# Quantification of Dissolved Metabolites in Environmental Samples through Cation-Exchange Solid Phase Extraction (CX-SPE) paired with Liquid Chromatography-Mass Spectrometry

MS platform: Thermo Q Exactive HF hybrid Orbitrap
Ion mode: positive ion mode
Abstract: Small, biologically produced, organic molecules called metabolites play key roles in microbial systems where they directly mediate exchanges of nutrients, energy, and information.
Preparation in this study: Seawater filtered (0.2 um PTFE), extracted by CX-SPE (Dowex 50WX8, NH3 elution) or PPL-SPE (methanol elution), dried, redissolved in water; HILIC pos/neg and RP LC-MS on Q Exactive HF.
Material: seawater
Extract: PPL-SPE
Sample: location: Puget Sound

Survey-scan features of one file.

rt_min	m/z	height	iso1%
2.99	131.082	2.2e4	-
3.01	66.035	6.3e4	-
3.01	119.086	2.2e4	-
3.02	145.076	2.3e4	-
3.02	152.107	1.9e4	-
3.02	67.030	1.8e4	-
3.04	69.045	1.6e5	-
3.04	265.118	1.9e4	-
3.05	405.053	7.3e4	-
3.05	158.096	2.9e4	-
3.05	189.123	2.7e4	-
3.05	108.056	2.6e4	-
3.05	108.081	2.2e4	-
3.05	366.211	2.2e4	-
3.05	240.142	1.9e4	-
3.07	253.128	1.4e5	-
3.07	270.155	7.8e4	-
3.07	182.049	3.3e4	-
3.07	298.186	3.2e4	-
3.07	251.055	2.2e4	-
3.09	184.097	2.8e4	-
3.09	229.199	2.5e4	-
3.09	148.097	2.4e4	-
3.09	247.166	2.2e4	-
3.09	279.134	2.2e4	-
3.09	355.102	2.1e4	-
3.10	175.039	6.9e4	-
3.10	167.093	5.1e4	-
3.10	207.124	2.6e4	-
3.10	134.096	2.4e4	-
3.10	143.118	1.8e4	-
3.12	91.042	2.9e4	-
3.12	220.118	2.6e4	-
3.12	218.103	2.5e4	-
3.12	215.139	2.2e4	-
3.13	252.049	2.3e4	-
3.13	82.066	2.3e4	-
3.13	280.121	2.3e4	-
3.13	182.118	2.2e4	-
3.13	224.128	2.1e4	-
3.13	141.113	2.0e4	-
3.13	255.207	1.9e4	-
3.15	86.097	2.8e4	-
3.16	216.066	2.7e4	-
3.16	179.082	2.2e4	-
3.16	119.086	2.2e4	-
3.16	238.108	1.9e4	-
3.18	131.075	6.6e4	-
3.18	153.066	6.2e4	-
3.18	289.139	1.9e4	-
3.20	193.002	4.0e4	-
3.20	182.081	3.3e4	-
3.20	260.160	2.2e4	-
3.21	246.170	6.1e4	-
3.21	184.133	3.1e4	-
3.21	209.092	2.9e4	-
3.21	234.134	2.3e4	-
3.21	175.098	2.1e4	-
3.23	126.077	4.6e4	-
3.23	288.144	2.9e4	-
3.23	241.118	2.4e4	-
3.23	227.183	2.4e4	-
3.23	297.144	2.1e4	-
3.23	406.056	2.1e4	-
3.23	298.176	1.9e4	-
3.23	139.075	1.9e4	-
3.23	115.123	1.9e4	-
3.23	194.129	1.8e4	-
3.24	84.045	3.1e4	-
3.26	103.087	8.9e4	-
3.27	251.103	3.0e4	-
3.27	244.133	2.5e4	-
3.29	213.160	2.8e4	-
3.29	151.032	2.3e4	-
3.29	164.107	2.2e4	-
3.30	139.131	3.6e4	-
3.30	176.092	2.3e4	-
3.30	326.160	2.1e4	-
3.32	381.109	2.3e4	-
3.32	411.261	1.9e4	-
3.32	236.128	1.9e4	-
3.33	172.153	3.4e4	-
3.33	540.535	2.3e4	-
3.33	210.149	2.1e4	-
3.33	240.142	2.0e4	-
3.33	182.118	2.0e4	-
3.33	218.103	1.9e4	-
3.33	210.185	1.9e4	-
3.33	234.185	1.9e4	-
3.35	166.050	3.1e4	-
3.35	177.066	2.2e4	-
3.35	286.201	2.0e4	-
3.37	398.125	2.7e4	-
3.37	105.070	2.2e4	-
3.37	123.040	2.2e4	-
3.37	339.264	2.1e4	-
3.37	261.144	2.1e4	-
3.37	185.092	2.0e4	-
3.37	188.092	2.0e4	-
3.37	239.102	1.9e4	-
